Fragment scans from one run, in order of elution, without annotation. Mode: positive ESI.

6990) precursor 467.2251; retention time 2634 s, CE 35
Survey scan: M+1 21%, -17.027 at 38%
strong (>30%): 449.3424
medium (5-30%): 204.8885 287.0790 305.2186 325.2371 344.2492 404.3965 423.2597 431.3464 448.3185
weak (<5%): 199.9507 269.1775 308.2997 343.0993 379.2068 406.0777 413.1673 420.4497

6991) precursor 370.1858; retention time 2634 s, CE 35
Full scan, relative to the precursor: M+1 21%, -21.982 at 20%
strong (>30%): 208.2340 352.1949 355.8731
medium (5-30%): 190.0361 247.0790 263.7537 272.1595 276.8907 281.3184 307.9362 313.6797 325.3937 328.1329 342.0930 343.1097 353.3597 355.0015

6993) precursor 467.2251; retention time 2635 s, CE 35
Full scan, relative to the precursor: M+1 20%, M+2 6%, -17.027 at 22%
strong (>30%): 305.3435 448.3142 449.3228
medium (5-30%): 183.0691 258.8764 269.3216 287.2359 298.3468 304.6660 325.8591 377.2828 383.2028 395.3094 405.2684 421.3335 431.2236 432.3515 439.2280

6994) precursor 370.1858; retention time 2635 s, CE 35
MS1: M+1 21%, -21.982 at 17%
strong (>30%): 250.8674 278.2163 342.3219 351.4243 352.2635 360.7885
medium (5-30%): 207.2225 241.9719 280.1056 285.3118 308.3794 311.3340 324.1538 328.1740 334.1359 340.3061 345.2109 355.1612

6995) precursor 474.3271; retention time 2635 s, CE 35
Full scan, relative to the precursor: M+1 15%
strong (>30%): 429.1799
medium (5-30%): 147.0588 177.0794 341.1286
weak (<5%): 190.9377 221.1356 265.1242 309.1019 385.1908

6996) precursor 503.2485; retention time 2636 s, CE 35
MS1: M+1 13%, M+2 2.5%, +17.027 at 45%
strong (>30%): 311.0223 323.1791
medium (5-30%): 160.9422 175.0236 191.1480 209.1608 291.1447 341.1602 441.3359 458.9586 485.0488 494.1761
weak (<5%): 216.9010 370.3730 371.0574 422.3327 443.0489 455.2455

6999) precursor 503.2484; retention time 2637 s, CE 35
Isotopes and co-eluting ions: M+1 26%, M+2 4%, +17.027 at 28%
strong (>30%): 311.1055 323.1425 340.9842 485.1297
medium (5-30%): 160.9303 175.0168 209.0599 216.9474 291.1520 309.0283 371.0093 441.3664 449.1492 453.2328 459.1718
weak (<5%): 399.1559 467.2838 467.9338

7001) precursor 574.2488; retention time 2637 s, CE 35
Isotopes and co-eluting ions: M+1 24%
strong (>30%): 236.2053
medium (5-30%): 218.1969 397.9698 556.2665
weak (<5%): 442.2086 555.5735 557.3094

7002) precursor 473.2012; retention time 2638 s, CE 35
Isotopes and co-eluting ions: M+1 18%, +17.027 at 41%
strong (>30%): 207.0941 225.0756 356.1708 357.0727 429.2041 445.1997 455.1905
medium (5-30%): 171.0430 261.0498 305.0782 311.2448 345.2486 355.0648 381.1753 411.2195 415.1581 437.1601 456.3848

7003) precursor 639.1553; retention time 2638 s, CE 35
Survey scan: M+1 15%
strong (>30%): 301.1243
medium (5-30%): 286.1337 463.0995 621.1848

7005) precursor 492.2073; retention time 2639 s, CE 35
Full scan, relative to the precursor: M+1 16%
strong (>30%): 181.0924 277.1287
medium (5-30%): 205.0653 258.7647 294.8201 307.1358 312.9835 329.1957 330.0812 331.2877 431.1454 449.7788 456.7820 474.1964 474.8847 483.0740
weak (<5%): 246.9939 325.0442

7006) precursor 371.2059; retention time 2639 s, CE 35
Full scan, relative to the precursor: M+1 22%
strong (>30%): 209.0499
medium (5-30%): 151.0919 165.0381 191.1289 353.1642
weak (<5%): 149.0683 192.9166 213.2301 248.8095 315.0369 327.8172 357.3116

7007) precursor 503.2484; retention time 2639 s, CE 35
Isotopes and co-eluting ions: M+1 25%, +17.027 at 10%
strong (>30%): 324.1060 486.2565 487.1975
medium (5-30%): 306.2750 312.2043 317.2357 341.0776 342.3456 373.1497 423.1974 442.4290 459.3283 460.0749 461.2313 468.5086 472.8902 482.2883 494.8994

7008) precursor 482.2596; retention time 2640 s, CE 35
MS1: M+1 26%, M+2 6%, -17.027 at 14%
strong (>30%): 153.0273 303.2100 405.2378 464.2173
medium (5-30%): 171.0893 230.0238 320.1801 324.1730 332.7207 396.2373 401.0377 410.4223 429.0414 436.3892 438.1047 446.2797 465.3311 472.8765

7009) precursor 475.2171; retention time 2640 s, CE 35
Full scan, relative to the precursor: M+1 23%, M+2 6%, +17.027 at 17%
strong (>30%): 429.2241 430.2119
medium (5-30%): 147.0698 177.0991 221.1677 265.1795 271.0836 381.2394 385.3217 457.3248
weak (<5%): 147.9240 190.8555 297.2540 386.2741 411.1393 431.2598 433.3466 465.8290

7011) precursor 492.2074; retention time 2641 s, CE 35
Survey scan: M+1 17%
strong (>30%): 181.1044 277.1149 473.9588
medium (5-30%): 205.0485 209.0909 241.1669 258.9601 267.0798 295.0323 306.9509 313.1017 325.0131 331.3044 439.0175 474.7754
weak (<5%): 173.0943 329.1620 456.1043

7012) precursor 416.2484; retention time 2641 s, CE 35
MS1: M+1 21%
strong (>30%): 399.1223
medium (5-30%): 353.0370
weak (<5%): 147.0587 190.8536 235.0107 278.9470 352.3120

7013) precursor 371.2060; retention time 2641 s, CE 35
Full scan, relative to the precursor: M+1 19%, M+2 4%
strong (>30%): 209.1294
medium (5-30%): 191.1540 353.1247
weak (<5%): 123.0315 132.9635 149.1731 193.0253 311.3504 335.1961 339.3797 344.3926

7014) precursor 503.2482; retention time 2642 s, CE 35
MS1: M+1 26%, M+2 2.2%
strong (>30%): 324.0824 342.1385 486.1987
medium (5-30%): 175.0237 310.0780 343.2971 356.9933 371.9643 372.9431 380.9494 422.9541 450.2677 455.4957 457.2343 468.1578 487.2712 488.2437 494.9185

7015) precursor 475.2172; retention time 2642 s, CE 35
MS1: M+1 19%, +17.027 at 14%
strong (>30%): 429.2003 430.2206
medium (5-30%): 146.9520 177.1223 221.0396 271.0749 457.1845
weak (<5%): 190.8442 223.0462 227.0449 265.1818 313.1905 341.1674 385.1742 410.8546 411.9727 431.1969 439.0410

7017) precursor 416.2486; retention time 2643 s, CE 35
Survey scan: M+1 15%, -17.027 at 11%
strong (>30%): 398.4276 399.2347
medium (5-30%): 352.9496
weak (<5%): 163.1281 206.9863 209.1026 234.8709 251.1010 265.2006 295.2237 323.0880 341.1363 342.0962 370.8216 372.2539 384.2387 402.0916 407.3697

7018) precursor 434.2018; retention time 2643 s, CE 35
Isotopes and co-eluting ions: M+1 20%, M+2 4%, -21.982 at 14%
strong (>30%): 416.2159
medium (5-30%): 272.0746 314.1152 368.3087 380.1874 392.4026 398.1302 399.0301 417.2921
weak (<5%): 250.7242 285.9544 312.1691 338.2699 344.3558 355.2212 390.3832 406.0474 419.0114

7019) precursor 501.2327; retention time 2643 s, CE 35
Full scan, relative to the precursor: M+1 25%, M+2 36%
strong (>30%): 339.0274 457.5034 483.3359
medium (5-30%): 320.8470 344.7854 347.0675 386.1449 399.7226 413.0944 420.0501 443.0627 455.0315 465.1199
weak (<5%): 387.9113 389.4393 428.0814 469.5551 492.2745

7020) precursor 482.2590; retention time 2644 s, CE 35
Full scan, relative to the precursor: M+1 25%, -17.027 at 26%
strong (>30%): 153.0738 464.2561
medium (5-30%): 171.1113 271.2059 303.0946 320.1841 332.8973 393.7953 401.0664 422.5054 423.9398 436.3243 438.1481 446.0934 455.2380 465.4457 473.4254
weak (<5%): 350.1083

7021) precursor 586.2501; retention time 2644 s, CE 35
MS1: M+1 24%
strong (>30%): 406.3538 424.5219 542.4526 568.2520 569.3069
medium (5-30%): 246.1857 304.1630 433.1592 445.2642 496.3152 504.9457 520.0302 523.5663 533.0701 541.4206 550.1347 554.1583 561.4951

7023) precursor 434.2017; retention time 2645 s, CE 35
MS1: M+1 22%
strong (>30%): 368.0903 416.1567
medium (5-30%): 272.0193 314.0935 338.2849 369.2585 380.3054 389.4185 398.0126 417.0250
weak (<5%): 256.1579 282.1298 294.6866 301.1552 313.2944 347.3094 353.3021 424.6935

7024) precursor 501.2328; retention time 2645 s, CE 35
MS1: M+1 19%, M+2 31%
strong (>30%): 457.3786 483.3271
medium (5-30%): 161.1981 173.1136 252.9337 303.3632 321.1128 339.2006 347.2315 357.3289 411.3031 443.3912 444.8685 456.5208 458.5532 465.4700 476.0200 484.5129

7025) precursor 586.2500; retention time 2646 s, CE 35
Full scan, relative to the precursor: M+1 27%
strong (>30%): 406.6670 424.3262 542.2884 568.3831 569.5107
medium (5-30%): 338.1607 353.2802 371.0384 388.9966 405.1372 405.9824 408.4747 425.0074 453.9481 457.1027 495.4946 532.7382 540.5236

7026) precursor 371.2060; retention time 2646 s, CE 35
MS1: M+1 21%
strong (>30%): 210.1884 326.9404 354.2150
medium (5-30%): 158.1638 166.9305 190.9983 202.0742 209.2312 227.2247 269.1471 290.8421 301.1432 330.3338 340.3905 342.1511 344.2119 355.3920 357.2580

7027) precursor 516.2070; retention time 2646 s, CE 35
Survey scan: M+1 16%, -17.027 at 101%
strong (>30%): 334.9540 369.2488 387.0706 498.7133
medium (5-30%): 241.0399 298.9706 317.0465 441.2010 481.1566 497.6074
weak (<5%): 173.0476 181.0694 280.9175 309.2632 480.4903

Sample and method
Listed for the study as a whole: Petroselinum crispum, blank sample
Mass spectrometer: LTQ-FT (Thermo Fisher Scientific)
Run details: cultivar: Paramount; treatment: greenhouse grown, 34S labeled; tissue: shoot; organism: Petroselinum crispum
Study: LC-MS analysis of parsley
Repository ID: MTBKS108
